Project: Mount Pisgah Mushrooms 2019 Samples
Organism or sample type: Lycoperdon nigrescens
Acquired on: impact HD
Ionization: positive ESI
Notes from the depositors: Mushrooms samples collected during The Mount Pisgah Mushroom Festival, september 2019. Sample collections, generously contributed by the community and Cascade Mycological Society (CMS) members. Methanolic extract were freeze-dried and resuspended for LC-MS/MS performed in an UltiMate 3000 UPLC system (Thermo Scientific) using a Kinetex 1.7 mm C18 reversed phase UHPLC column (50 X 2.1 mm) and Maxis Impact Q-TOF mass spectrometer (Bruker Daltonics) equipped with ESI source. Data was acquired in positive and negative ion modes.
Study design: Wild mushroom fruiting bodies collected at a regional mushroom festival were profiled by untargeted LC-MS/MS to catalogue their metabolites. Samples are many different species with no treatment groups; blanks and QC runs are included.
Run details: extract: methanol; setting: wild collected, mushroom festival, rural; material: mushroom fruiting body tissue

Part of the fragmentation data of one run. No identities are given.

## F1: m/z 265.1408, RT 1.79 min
72.053 6
95.035 6
97.011 7
103.032 11
113.078 6
120.058 100
136.039 17
166.062 5
167.002 6
218.084 6

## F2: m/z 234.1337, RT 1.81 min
118.040 1
130.981 1
132.058 12
133.066 33
134.072 3
146.076 2
147.081 1
177.031 1
194.974 1
234.134 100

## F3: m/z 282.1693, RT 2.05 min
99.055 3
110.046 12
127.088 4
165.083 3
209.149 6
221.148 8
236.160 100
237.165 11
238.170 3
282.169 10

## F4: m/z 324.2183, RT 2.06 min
95.034 12
121.018 15
203.136 13
211.127 15
237.144 63
238.149 11
247.129 100
248.133 14
265.142 79
280.152 30

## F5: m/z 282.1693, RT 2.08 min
95.034 2
99.054 3
110.047 13
127.089 3
165.082 3
209.150 4
221.149 7
236.161 100
237.163 13
282.169 11

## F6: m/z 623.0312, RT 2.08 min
331.944 9
393.964 21
413.970 13
415.964 11
455.985 16
475.988 16
477.986 33
540.004 81
558.015 26
623.031 100

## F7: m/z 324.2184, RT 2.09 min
99.057 11
121.015 19
203.138 12
211.128 18
219.132 13
221.148 16
237.145 48
247.130 100
248.135 13
265.141 77

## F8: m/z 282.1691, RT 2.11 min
99.055 3
110.047 12
127.088 4
165.083 5
209.148 5
218.148 3
221.149 8
236.161 100
237.163 13
282.169 11

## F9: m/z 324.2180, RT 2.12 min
121.016 20
127.088 17
149.049 14
203.139 12
211.128 19
221.150 15
237.145 43
247.130 100
248.133 15
265.141 71

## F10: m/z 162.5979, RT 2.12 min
68.021 8
95.035 100
96.039 8
107.036 32
111.032 4
121.052 4
123.070 8
153.042 4
154.113 18
155.116 4

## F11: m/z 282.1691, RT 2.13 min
99.055 3
110.046 12
127.089 3
165.083 4
209.148 5
218.149 3
221.149 7
236.161 100
237.163 13
282.168 11

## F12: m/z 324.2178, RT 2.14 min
121.016 15
127.089 17
211.127 20
219.132 13
221.149 27
237.145 48
247.130 100
248.133 16
265.141 75
266.146 10

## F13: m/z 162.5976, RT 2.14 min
68.021 6
80.021 3
95.034 100
96.036 8
107.035 19
111.032 3
121.015 5
121.054 5
123.067 6
154.113 13

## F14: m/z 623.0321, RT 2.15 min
393.965 20
413.971 10
415.966 12
455.983 13
475.989 18
477.986 34
540.004 77
541.004 9
558.015 28
623.032 100

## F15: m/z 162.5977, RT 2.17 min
68.023 4
95.034 100
96.036 6
107.035 19
121.015 9
121.052 7
122.049 3
123.069 8
139.026 4
154.112 12

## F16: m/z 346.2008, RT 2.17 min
117.018 15
127.009 9
136.039 12
176.096 17
184.074 12
185.080 17
259.127 91
260.133 10
272.160 100
273.163 14

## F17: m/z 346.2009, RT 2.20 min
117.019 6
170.057 6
176.096 10
185.080 9
201.104 7
259.129 87
260.131 13
272.160 100
273.163 19
346.199 13

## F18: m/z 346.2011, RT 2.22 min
117.019 6
127.009 8
185.080 6
186.105 6
259.128 84
260.133 9
272.161 100
273.166 12
287.185 6
346.202 11

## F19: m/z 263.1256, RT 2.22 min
72.052 4
91.027 3
103.029 14
116.046 23
120.057 100
121.060 8
130.041 4
157.054 4
158.042 4
175.068 4

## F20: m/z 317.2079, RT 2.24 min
84.052 3
100.050 29
115.063 5
116.047 5
126.031 6
128.047 100
129.050 7
143.059 23
174.067 7
196.150 5

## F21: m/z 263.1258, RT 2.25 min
70.036 12
103.029 15
116.047 34
120.057 100
121.061 5
132.024 5
156.058 3
157.054 4
158.039 5
175.067 3

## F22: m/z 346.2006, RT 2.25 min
126.001 7
127.011 9
170.057 9
184.071 7
185.079 11
186.087 8
259.128 71
260.132 9
272.160 100
273.165 16

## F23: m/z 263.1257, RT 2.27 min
70.035 8
103.028 11
116.046 18
120.057 100
121.060 9
130.043 4
157.053 5
158.038 3
175.067 2

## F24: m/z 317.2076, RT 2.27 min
84.053 6
86.033 4
100.050 20
116.046 6
126.032 5
128.047 100
143.059 18
174.066 5
196.151 7
240.143 5

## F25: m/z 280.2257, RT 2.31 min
95.034 9
99.054 3
107.035 3
120.057 3
127.089 5
221.149 100
222.152 11
236.162 8
278.128 2
280.227 11

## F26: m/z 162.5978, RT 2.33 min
66.005 3
93.018 20
95.034 18
97.014 35
111.031 2
121.016 100
122.020 7
127.088 3
139.027 52
140.033 3

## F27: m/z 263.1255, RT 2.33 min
70.036 7
91.027 2
93.042 2
103.028 14
116.046 28
120.057 100
121.060 7

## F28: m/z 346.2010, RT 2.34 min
86.069 2
136.040 2
141.081 4
243.132 4
259.128 76
260.129 5
272.160 100
273.163 12
287.185 4
346.203 6

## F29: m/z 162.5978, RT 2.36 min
71.055 3
93.019 27
94.024 3
95.035 18
97.013 56
111.030 3
121.016 100
122.020 7
139.029 57
140.031 4

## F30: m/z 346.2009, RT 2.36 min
86.070 4
169.078 2
186.105 4
187.088 3
259.128 79
260.130 8
272.160 100
273.164 12
287.183 3
346.203 5
